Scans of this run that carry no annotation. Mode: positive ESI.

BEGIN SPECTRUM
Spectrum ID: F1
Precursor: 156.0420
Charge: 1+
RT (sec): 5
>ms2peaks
72.937|756
73.938|56
74.097|106
75.909|43
90.948|270
108.958|51
113.964|825
114.965|80
115.116|46
115.964|237
130.063|215
131.974|373
156.042|999
END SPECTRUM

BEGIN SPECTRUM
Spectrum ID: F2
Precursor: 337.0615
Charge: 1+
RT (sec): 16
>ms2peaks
62.982|35
72.081|14
132.003|170
138.052|77
140.068|24
146.019|68
160.035|32
164.029|28
175.045|98
178.008|59
182.042|16
189.060|19
203.076|143
204.024|276
217.056|69
221.052|16
221.087|57
233.051|62
247.066|66
261.045|32
279.056|158
337.061|999
END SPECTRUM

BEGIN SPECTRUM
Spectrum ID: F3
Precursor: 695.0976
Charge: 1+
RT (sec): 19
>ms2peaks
134.018|66
138.052|69
175.046|80
199.991|72
204.024|125
226.899|60
248.967|63
269.048|258
279.057|79
315.081|85
337.061|836
351.259|60
359.043|999
403.008|136
441.519|70
573.123|59
END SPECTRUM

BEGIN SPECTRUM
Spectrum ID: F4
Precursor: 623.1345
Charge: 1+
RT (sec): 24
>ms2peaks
56.965|36
125.107|15
164.023|15
183.044|10
199.075|51
200.023|11
201.053|19
207.044|11
217.086|20
225.055|171
231.065|16
243.065|189
245.044|16
251.033|19
261.075|46
269.044|106
287.054|413
288.057|27
305.065|129
331.044|999
332.048|50
349.055|42
END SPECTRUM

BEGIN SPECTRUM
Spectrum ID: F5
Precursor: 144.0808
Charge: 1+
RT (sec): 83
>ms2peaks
64.086|24
84.960|895
97.007|53
102.970|180
120.024|51
120.981|35
121.966|243
122.019|999
144.081|325
END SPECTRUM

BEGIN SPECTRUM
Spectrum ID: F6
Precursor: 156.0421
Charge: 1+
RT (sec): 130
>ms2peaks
72.937|650
73.938|66
74.097|102
74.938|62
79.925|46
90.948|335
113.964|820
114.966|89
115.964|260
127.925|55
130.063|73
131.974|297
156.042|999
END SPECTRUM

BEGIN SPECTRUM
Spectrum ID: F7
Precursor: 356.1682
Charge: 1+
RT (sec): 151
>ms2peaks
159.798|24
167.206|27
193.834|33
356.169|999
END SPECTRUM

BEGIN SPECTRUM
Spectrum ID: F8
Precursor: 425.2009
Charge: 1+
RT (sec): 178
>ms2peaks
62.059|61
322.162|132
365.168|878
425.201|999
END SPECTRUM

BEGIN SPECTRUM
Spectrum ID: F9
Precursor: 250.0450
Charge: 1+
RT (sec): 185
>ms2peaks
136.835|125
232.170|614
237.191|130
250.044|999
END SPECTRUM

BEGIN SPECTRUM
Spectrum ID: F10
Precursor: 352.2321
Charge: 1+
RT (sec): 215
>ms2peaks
249.194|382
292.199|915
293.201|51
352.232|999
END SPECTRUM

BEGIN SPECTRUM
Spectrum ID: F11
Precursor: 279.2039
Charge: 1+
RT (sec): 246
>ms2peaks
55.976|57
72.890|58
80.948|307
100.981|55
106.107|59
199.040|67
244.262|56
260.205|55
262.108|58
279.204|999
END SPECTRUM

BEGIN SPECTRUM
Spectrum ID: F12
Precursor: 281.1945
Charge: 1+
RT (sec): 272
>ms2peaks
53.074|26
83.022|155
110.037|34
134.892|39
221.163|255
281.194|999
END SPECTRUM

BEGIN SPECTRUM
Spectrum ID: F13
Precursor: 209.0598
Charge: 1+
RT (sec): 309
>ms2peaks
84.960|132
120.144|29
145.101|32
149.060|51
209.060|999
END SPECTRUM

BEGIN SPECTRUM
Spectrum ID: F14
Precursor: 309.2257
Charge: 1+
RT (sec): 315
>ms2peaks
83.022|197
115.840|48
149.197|59
232.019|59
235.978|55
249.193|136
300.966|67
309.227|999
END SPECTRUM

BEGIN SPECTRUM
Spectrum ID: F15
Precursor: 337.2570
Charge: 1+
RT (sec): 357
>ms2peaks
52.912|53
67.054|107
74.891|62
81.070|89
83.022|82
95.107|66
154.123|67
163.968|83
178.031|70
248.788|68
273.765|109
277.224|89
291.916|82
322.307|79
337.258|999
END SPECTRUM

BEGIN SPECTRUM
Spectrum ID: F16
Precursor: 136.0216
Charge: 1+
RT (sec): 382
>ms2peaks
79.054|36
93.070|39
95.086|27
107.085|35
109.076|50
136.022|999
END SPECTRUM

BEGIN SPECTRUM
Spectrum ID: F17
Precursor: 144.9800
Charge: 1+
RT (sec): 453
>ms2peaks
62.929|193
80.939|10
103.955|146
121.966|999
122.970|15
144.982|33
END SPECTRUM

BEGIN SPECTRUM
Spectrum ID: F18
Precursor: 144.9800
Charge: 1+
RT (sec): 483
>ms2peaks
62.929|196
103.955|145
121.966|999
122.970|14
144.982|30
END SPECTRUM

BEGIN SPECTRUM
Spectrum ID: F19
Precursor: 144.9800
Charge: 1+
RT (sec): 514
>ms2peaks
62.929|190
80.940|11
103.955|141
121.966|999
122.970|15
144.982|31
END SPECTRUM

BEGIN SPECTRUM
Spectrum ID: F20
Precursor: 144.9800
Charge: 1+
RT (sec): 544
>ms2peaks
62.929|196
80.939|10
103.955|146
121.966|999
122.970|14
144.982|33
END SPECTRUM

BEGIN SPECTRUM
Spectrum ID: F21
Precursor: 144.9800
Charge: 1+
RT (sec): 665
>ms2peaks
50.614|14
62.929|132
82.705|12
86.642|14
103.955|127
121.966|999
END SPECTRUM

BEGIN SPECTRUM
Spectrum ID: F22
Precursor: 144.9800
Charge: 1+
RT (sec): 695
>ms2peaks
62.929|154
103.955|111
120.965|13
121.966|999
144.982|37
END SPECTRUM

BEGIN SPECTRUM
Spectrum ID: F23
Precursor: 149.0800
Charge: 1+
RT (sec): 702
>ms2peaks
68.050|60
107.061|66
108.056|53
141.066|47
145.926|28
149.082|999
END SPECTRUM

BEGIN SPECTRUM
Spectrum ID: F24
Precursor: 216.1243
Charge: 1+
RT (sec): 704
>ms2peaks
79.100|51
87.908|55
134.071|198
148.086|111
175.098|101
216.127|999
END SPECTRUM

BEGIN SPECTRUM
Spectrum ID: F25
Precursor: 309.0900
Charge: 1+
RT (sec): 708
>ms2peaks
90.977|22
121.966|47
138.992|20
144.982|11
186.993|21
204.018|33
210.009|53
227.036|142
228.019|112
229.014|84
251.035|12
268.061|999
269.065|59
269.147|12
309.087|124
END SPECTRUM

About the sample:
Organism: Mus musculus
Mass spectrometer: Q Exactive
Sample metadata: treatment: vehicle (borate-buffered saline); social defeat: no (home cage control); latitude and longitude as deposited: 40.10 N, 107.25 W; time: day 64; method: C18 reverse phase, positive mode, Q Exactive; strain: C57BL/6N; setting: chronic disruption of rhythms; material: blood plasma
Project: ONR Primary - plasma
